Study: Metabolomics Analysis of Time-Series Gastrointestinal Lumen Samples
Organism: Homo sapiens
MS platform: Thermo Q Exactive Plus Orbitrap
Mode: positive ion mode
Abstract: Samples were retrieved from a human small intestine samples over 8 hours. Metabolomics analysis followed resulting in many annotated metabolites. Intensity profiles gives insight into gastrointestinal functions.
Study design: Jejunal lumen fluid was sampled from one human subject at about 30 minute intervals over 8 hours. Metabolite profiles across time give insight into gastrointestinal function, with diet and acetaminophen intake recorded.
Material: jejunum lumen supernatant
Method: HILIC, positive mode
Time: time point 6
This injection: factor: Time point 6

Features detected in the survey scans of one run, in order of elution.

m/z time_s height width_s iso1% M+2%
74.0966 103 2.2e6 4 - -
277.0860 103 2.1e6 6 12 -
110.0603 103 5.8e5 3 - -
133.0863 103 5.3e5 3 - -
173.0789 103 4.8e5 2 - -
266.0813 103 4.3e5 4 - -
383.0918 103 2.5e5 4 - -
107.0705 103 2.3e5 25 - -
273.0548 103 2.0e5 3 - -
322.1439 104 2.0e6 7 14 -
214.1479 104 5.9e5 9 - -
169.0976 104 1.8e5 3 - -
174.0530 104 1.8e5 4 - -
360.3633 104 5.0e5 2 27 -
283.1758 104 3.5e5 3 - -
130.0866 104 1.7e5 3 - -
170.1180 105 1.9e6 4 9 -
300.2025 105 1.3e6 2 13 -
233.1865 105 9.7e5 4 11 -
188.1286 105 9.5e5 4 10 -
270.3163 105 2.7e5 2 - -
142.1230 105 2.6e5 4 - -
368.4260 105 1.8e5 2 - -
244.2067 105 1.7e5 2 - -
60.0447 105 7.5e5 12 - -
210.1105 105 1.8e5 4 - -
102.1279 106 1.4e6 2 - -
88.1123 106 9.0e5 7 - -
522.0748 106 8.8e5 3 30 -
92.0371 106 2.7e5 8 - -
332.3320 106 1.8e6 2 27 -
118.0865 106 9.7e5 2 - -
214.1447 106 4.5e5 21 - -
240.1810 106 2.7e5 5 - -
344.2288 107 1.8e6 2 20 -
327.2019 107 1.9e5 2 - -
119.0688 107 3.0e5 25 - -
213.0987 107 2.2e5 12 - -
369.2756 107 1.7e5 4 - -
88.1123 108 8.9e5 4 7 -
304.3006 108 1.2e6 2 20 -
102.1280 109 1.4e6 10 - -
156.1023 109 9.2e5 7 12 -
219.1709 109 6.3e5 7 - -
174.1130 109 6.0e5 7 13 -
396.1121 109 5.9e5 9 23 -
128.1073 109 3.1e5 7 - -
307.0966 109 2.7e5 5 - -
139.0756 109 2.6e5 7 - -
105.0450 109 1.9e5 26 - -
60.0447 109 7.9e5 6 - -
196.0952 109 1.9e5 6 - -
239.1494 110 5.7e5 4 6 -
259.0822 110 2.0e5 4 - -
284.0206 110 1.9e5 4 - -
100.0782 110 1.9e5 3 - -
123.1000 110 9.4e5 10 - -
284.3320 110 7.5e5 2 17 -
279.0652 110 4.3e5 5 - -
256.1760 110 3.4e5 4 - -
352.1544 110 3.1e5 5 21 -
214.0312 111 5.9e5 15 - -
74.0966 111 2.0e6 7 - -
214.1508 111 3.5e5 5 - -
77.0388 112 1.4e6 13 8 -
214.1474 112 6.2e5 8 - -
108.0810 112 1.7e5 12 - -
178.0902 112 1.7e5 2 - -
139.0506 113 6.4e5 4 - -
121.0400 113 4.2e5 4 - -
300.2025 113 2.7e5 4 - -
314.1720 113 1.7e5 4 - -
164.1075 113 1.9e5 3 - -
88.1123 115 8.8e5 10 - -
104.0708 115 3.4e5 5 - -
356.0983 115 2.1e5 4 - -
61.0400 115 5.6e5 15 - -
214.0362 115 4.1e5 9 - -
198.1773 115 1.9e5 4 - -
344.2288 116 3.5e5 5 - -
562.2661 116 3.5e5 4 - -
230.1504 116 3.0e5 2 - -
100.0782 116 1.9e5 8 - -
534.2348 116 4.8e5 4 28 -
539.1901 116 2.6e5 4 25 -
271.0974 116 1.9e5 4 - -
520.3340 116 1.4e6 4 23 6
228.2692 116 7.5e5 2 12 -
481.1868 116 2.2e5 4 30 -
346.1770 117 2.0e6 3 18 3
301.1191 117 8.3e5 3 19 -
60.0447 117 7.4e5 5 - -
323.1012 117 2.0e5 3 - -
318.1456 118 5.2e5 3 19 -
116.1436 118 2.3e5 60 - -
102.1280 118 1.3e6 6 - -
101.0793 118 6.0e5 6 - -
125.1076 118 2.1e5 4 - -
72.0810 118 2.0e5 25 - -
88.1123 118 8.8e5 3 - -
388.2551 118 6.0e5 5 17 -
126.0916 118 3.3e5 3 - -
103.9558 119 9.0e5 3 - -
121.9665 119 7.9e5 3 - -
123.9647 119 3.8e5 3 - -
105.9540 119 3.3e5 3 - -
187.1447 119 3.3e5 2 - -
564.3604 120 7.2e5 4 27 -
186.2222 120 3.5e5 3 19 -
214.0345 121 5.5e5 5 - -
242.2848 121 1.9e5 2 - -
60.0447 122 7.8e5 2 4 -
258.2798 122 2.8e5 2 - -
432.2813 122 7.1e5 5 19 -
123.1000 123 8.6e5 5 - -
101.0793 123 6.3e5 5 - -
273.2543 123 1.9e5 22 - -
88.1123 123 8.6e5 6 - -
608.3867 123 3.2e5 4 25 -
77.0387 124 1.7e6 4 - -
272.2339 124 2.7e5 5 - -
100.0777 124 1.6e5 5 - -
476.3077 125 7.0e5 5 23 -
214.2532 126 1.7e6 2 16 -
102.1280 126 1.2e6 4 - -
74.0966 127 2.0e6 9 - -
371.0441 127 3.8e5 7 - -
102.1280 127 1.3e6 3 - -
198.1773 127 2.2e5 3 - -
230.2485 127 8.8e5 2 15 -
60.0447 128 8.2e5 3 - -
88.1123 128 8.7e5 2 - -
142.0866 128 2.8e5 4 - -
123.1004 129 7.8e5 4 - -
520.3340 129 5.1e5 5 25 -
422.2758 130 6.1e5 4 23 -
394.2445 130 5.1e5 4 25 -
114.0916 130 4.4e5 7 - -
399.1998 130 2.6e5 4 15 -
214.1502 130 5.1e5 7 - -
214.0360 130 4.4e5 2 - -
74.0966 131 1.8e6 2 - -
146.9807 131 1.1e6 2 6 -
74.0966 132 2.1e6 3 - -
88.1123 132 8.9e5 2 8 -
214.0319 132 5.9e5 11 - -
522.0749 132 3.3e5 10 - -
214.1439 132 3.0e5 3 - -
102.1280 132 1.3e6 6 - -
198.1772 132 2.2e5 4 - -
357.2366 133 2.0e5 5 - -
146.9807 133 1.2e6 7 - -
88.1123 133 8.5e5 2 - -
387.1059 133 4.7e5 8 - -
564.3604 133 2.7e5 5 27 -
432.3887 133 2.1e5 70 - -
214.1468 134 5.9e5 11 - -
142.0041 134 2.0e5 17 - -
77.0386 134 1.6e6 2 7 -
60.0447 134 7.9e5 8 3 -
410.1821 135 6.6e5 4 - -
214.0353 135 4.2e5 3 - -
88.1123 136 8.7e5 3 - -
101.0793 136 6.5e5 18 - -
440.1926 136 2.5e5 5 - -
102.1280 136 1.3e6 3 - -
360.1661 136 3.9e5 3 19 -
107.9671 137 1.9e5 9 - -
378.2498 137 1.6e5 3 - -
214.0302 137 5.1e5 3 - -
294.2070 137 3.0e5 3 13 -
134.0815 137 2.7e5 4 - -
383.4005 138 8.9e5 5 27 -
245.0664 138 5.8e5 10 - -
290.1243 138 3.8e5 6 11 -
102.1280 139 1.3e6 3 - -
88.1123 139 8.9e5 7 - -
60.0447 139 7.4e5 1 - -
422.2758 139 4.4e5 8 24 -
524.2139 139 3.5e5 5 - -
394.2446 139 2.7e5 7 - -
496.1824 139 2.4e5 6 35 -
214.1502 139 5.0e5 7 - -
60.0447 140 8.1e5 4 - -
86.0602 140 5.1e5 4 - -
92.0371 140 4.1e5 3 - -
235.1809 140 3.1e5 3 - -
369.3847 140 1.6e5 3 - -
146.9807 141 9.5e5 3 - -
146.0816 141 2.8e5 4 - -
123.0477 141 2.0e5 4 - -
214.0360 141 3.8e5 3 - -
61.0400 142 5.2e5 20 - -
74.0966 142 2.0e6 3 - -
158.1907 142 5.9e5 3 13 -
114.0916 142 4.4e5 117 - -
102.1280 142 1.3e6 5 - -
77.0387 143 1.6e6 5 - -
396.1123 144 3.1e5 6 - -
183.0656 144 3.0e5 4 - -
101.0793 144 6.0e5 2 - -
305.1029 144 1.9e5 8 - -
74.0966 145 1.7e6 1 - -
371.0440 145 8.1e5 7 - -
78.0422 145 1.6e5 8 - -
142.0041 145 1.6e5 5 - -
160.0972 145 4.0e5 5 - -
583.2562 145 1.9e5 8 37 -
102.1280 146 1.3e6 3 - -
146.9807 146 9.6e5 4 - -
214.1503 146 4.3e5 2 - -
116.0709 146 2.4e5 5 - -
214.0315 146 5.9e5 9 - -
393.1525 146 2.1e5 3 - -
74.0966 146 1.8e6 2 - -
77.0386 146 1.8e6 2 - -
89.0792 146 1.6e5 19 - -
119.0688 147 3.1e5 33 - -
61.0400 148 5.1e5 20 - -
207.0658 148 2.8e5 4 - -
74.0966 148 1.9e6 4 - -
214.0340 149 5.9e5 3 12 -
72.0810 149 2.0e5 47 - -
392.2289 150 4.2e5 4 20 -
397.1843 150 2.0e5 3 - -
213.1490 150 1.6e5 4 - -
431.3853 150 8.3e5 82 - -
420.2602 150 5.1e5 4 24 -
88.1123 150 9.3e5 2 - -
101.0793 150 6.2e5 9 - -
77.0387 151 1.9e6 6 - -
142.0041 151 2.3e5 16 - -
102.1280 151 1.3e6 5 - -
430.3901 151 1.7e5 2 - -
74.0966 151 2.0e6 3 - -
214.1475 151 6.3e5 8 11 -
188.1075 152 2.6e5 3 - -
60.0447 153 8.3e5 4 - -
88.1123 154 8.7e5 4 - -
214.1445 154 4.2e5 2 - -
463.1586 154 1.8e5 5 17 -
214.1509 154 3.5e5 3 16 -
214.0672 154 1.6e5 5 - -
163.1332 155 1.2e6 94 - -
486.2344 155 2.3e5 5 - -
74.0966 155 2.0e6 4 - -
183.0656 155 5.2e5 5 18 -
84.0639 155 3.4e5 11 - -
434.3273 155 1.8e5 4 - -
214.0337 156 6.2e5 2 - -
214.1093 156 2.7e5 2 - -
402.3588 156 1.6e5 2 - -
247.0796 156 1.7e5 4 - -
124.0872 157 4.3e5 83 - -
102.1280 157 1.3e6 6 - -
88.1123 157 9.0e5 5 - -
214.0318 158 5.7e5 4 - -
298.0975 159 2.8e5 4 10 -
237.0769 159 2.7e5 7 - -
214.1458 159 4.9e5 2 - -
102.1280 160 1.2e6 3 - -
373.2230 160 1.6e5 5 - -
214.1126 160 1.8e5 4 - -
420.2603 161 2.0e5 5 - -
392.2289 161 2.0e5 5 - -
88.1123 161 8.9e5 2 - -
100.0780 162 1.7e5 3 - -
214.0345 163 5.7e5 2 - -
371.2076 163 2.5e5 5 - -
209.1545 163 2.3e5 10 - -
116.1436 163 2.4e5 18 - -
416.2651 163 2.3e5 7 27 -
196.1801 163 1.6e5 6 - -
60.0447 164 8.6e5 6 - -
371.0440 164 4.4e5 8 - -
74.0966 165 1.9e6 8 - -
214.1479 165 5.7e5 7 - -
191.1433 165 1.9e5 6 - -
174.0918 165 4.5e5 4 8 -
61.0400 166 5.2e5 3 - -
142.0040 166 1.8e5 6 - -
306.1589 166 1.6e5 5 - -
102.1280 166 1.3e6 5 - -
570.3110 166 8.5e5 7 33 8
460.2706 167 1.7e5 29 - -
123.1003 167 7.4e5 3 - -
61.0400 168 5.1e5 1 - -
199.1082 168 1.7e5 5 - -
105.9540 168 1.6e5 10 - -
102.1280 168 1.3e6 5 - -
146.9807 168 1.1e6 23 - -
214.0320 168 6.0e5 6 12 -
214.1507 168 3.6e5 5 9 -
185.0814 168 1.6e5 6 - -
340.2603 168 1.9e5 9 - -
77.0387 169 1.7e6 23 - -
84.0639 169 3.1e5 49 - -
198.1773 169 2.3e5 5 - -
176.1074 169 7.8e5 5 15 -
146.9807 171 1.7e6 6 - -
88.1123 171 8.9e5 4 - -
60.0447 171 8.3e5 2 - -
105.9540 171 2.1e5 19 - -
196.1604 171 1.7e5 3 - -
60.0447 171 8.4e5 1 - -
214.1461 171 5.9e5 5 11 -
103.9558 171 4.2e5 58 - -
196.1809 171 1.6e5 10 - -
394.2446 171 5.3e5 6 - -
371.1686 171 2.3e5 13 - -
61.0400 172 1.2e6 4 - -
60.0448 172 7.9e5 1 - -
121.9665 172 3.2e5 19 - -
88.1123 173 8.9e5 4 - -
123.9647 173 1.8e5 3 - -
142.0041 173 1.5e5 3 - -
74.0966 174 1.8e6 4 - -
214.1490 174 6.3e5 3 - -
124.0872 174 4.4e5 11 - -
74.0966 175 1.8e6 2 - -
102.1280 175 1.2e6 4 - -
191.1433 175 1.8e5 6 - -
371.2073 175 1.7e5 5 - -
185.0814 176 2.8e5 5 - -
62.0433 176 2.0e6 2 - -
62.0370 176 1.3e6 2 - -
88.1123 176 8.6e5 3 - -
339.3461 176 4.6e5 13 9 -
86.0602 176 3.2e5 6 - -
102.0664 177 1.9e5 5 - -
142.0042 177 1.7e5 11 - -
447.3481 177 2.1e5 5 30 -
62.0433 177 1.9e6 3 - -
146.9807 177 1.5e6 11 - -
150.0587 177 3.3e5 6 - -
102.1280 178 1.3e6 3 - -
274.2748 178 5.7e5 4 23 -
182.1908 178 5.1e5 4 - -
214.0352 178 5.0e5 3 - -
366.2132 178 4.8e5 13 - -
398.3752 178 3.5e5 6 12 -
534.3473 178 3.1e5 10 31 -
105.0450 179 1.9e5 8 - -
102.1280 180 1.3e6 1 - -
265.1442 180 1.8e5 4 - -
444.2236 181 2.0e5 4 22 -
89.0792 181 1.8e5 23 - -
247.1336 181 4.6e5 5 17 -
74.0966 181 1.9e6 9 - -
472.2552 181 2.8e5 4 28 -
449.1790 181 2.5e5 4 27 -
394.2446 181 2.4e5 5 - -
60.0447 183 9.6e5 2 - -
116.1437 184 2.8e5 43 - -
570.3111 185 8.1e5 8 35 -
88.1123 185 9.6e5 6 - -
60.0447 185 8.8e5 1 - -
214.1494 185 5.3e5 2 - -
214.0355 185 4.8e5 2 - -
207.1788 185 3.2e5 3 - -
198.1771 185 2.2e5 3 - -
135.1019 186 7.1e5 18 - -
60.0447 186 9.3e5 3 - -
146.9807 187 1.2e6 1 - -
135.1019 187 7.0e5 15 - -
74.0966 187 1.9e6 3 - -
102.1280 187 1.4e6 11 - -
432.3886 187 2.3e5 12 - -
279.1711 188 2.3e5 3 - -
77.0388 188 1.9e6 17 - -
146.9807 188 1.3e6 6 - -
214.0361 188 3.5e5 4 - -
74.0966 188 1.8e6 3 - -
214.1473 188 6.1e5 5 - -
135.1171 188 1.8e5 2 - -
61.0400 189 1.8e6 2 - -
431.3853 189 7.6e5 12 - -
60.0448 189 7.5e5 1 - -
72.0810 189 2.0e5 74 - -
100.0783 190 1.6e5 3 - -
124.0872 190 4.0e5 12 - -
214.1443 192 3.8e5 2 - -
123.1004 192 7.1e5 1 - -
214.0362 193 4.1e5 2 - -
88.1123 193 8.7e5 6 - -
214.1469 193 6.2e5 5 13 -
247.1337 193 2.9e5 5 - -
472.2552 193 2.3e5 6 - -
196.1609 194 1.8e5 5 - -
77.0375 194 1.7e5 17 - -
146.9807 194 1.2e6 2 - -
198.1774 194 2.3e5 5 - -
214.1511 195 2.7e5 1 - -
61.0400 195 9.9e5 5 - -
432.3979 195 7.4e5 5 18 -
146.9807 196 1.2e6 4 - -
92.0371 196 3.6e5 2 - -
187.1081 197 1.9e5 5 - -
91.0694 197 9.9e5 1 - -
102.1280 197 1.3e6 4 - -
